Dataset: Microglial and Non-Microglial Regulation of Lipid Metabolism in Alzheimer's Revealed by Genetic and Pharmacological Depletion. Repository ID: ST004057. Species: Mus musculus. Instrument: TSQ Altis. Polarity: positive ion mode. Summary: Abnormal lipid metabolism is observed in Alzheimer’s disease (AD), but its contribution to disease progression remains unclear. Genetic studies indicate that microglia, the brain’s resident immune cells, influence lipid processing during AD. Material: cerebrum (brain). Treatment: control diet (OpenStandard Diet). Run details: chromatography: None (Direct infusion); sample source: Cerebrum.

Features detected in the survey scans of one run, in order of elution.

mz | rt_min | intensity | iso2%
829.9 | 5.30 | 4.5e5 | -
619.4 | 5.30 | 4.0e5 | -
859.0 | 5.30 | 3.3e5 | -
951.7 | 5.32 | 5.4e5 | -
934.6 | 5.32 | 2.8e5 | -
963.2 | 5.32 | 2.7e5 | -
977.4 | 5.32 | 2.6e5 | -
865.8 | 5.33 | 3.6e5 | -
995.5 | 5.33 | 3.1e5 | -
980.9 | 5.33 | 3.0e5 | -
887.9 | 5.33 | 2.9e5 | -
950.7 | 5.33 | 2.8e5 | -
917.0 | 5.33 | 2.6e5 | -
985.9 | 5.33 | 2.6e5 | -
753.6 | 5.34 | 1.0e6 | -
778.1 | 5.34 | 5.5e5 | -
645.9 | 5.34 | 3.9e5 | -
896.8 | 5.34 | 3.5e5 | -
687.9 | 5.34 | 3.5e5 | -
623.7 | 5.34 | 3.0e5 | -
908.3 | 5.34 | 3.0e5 | -
995.0 | 5.34 | 2.9e5 | -
928.3 | 5.34 | 2.9e5 | -
618.9 | 5.36 | 4.4e5 | -
877.3 | 5.36 | 3.5e5 | -
992.8 | 5.36 | 3.2e5 | -
709.7 | 5.37 | 5.7e5 | -
721.1 | 5.37 | 4.2e5 | -
925.8 | 5.37 | 3.5e5 | -
827.7 | 5.37 | 3.4e5 | -
942.8 | 5.37 | 3.1e5 | -
955.0 | 5.37 | 3.0e5 | -
912.0 | 5.37 | 3.0e5 | -
893.9 | 5.37 | 2.6e5 | -
631.5 | 5.38 | 5.3e5 | -
645.2 | 5.38 | 4.4e5 | -
923.2 | 5.38 | 2.7e5 | -
988.9 | 5.38 | 2.7e5 | -
886.2 | 5.38 | 2.6e5 | -
952.1 | 5.38 | 2.5e5 | -
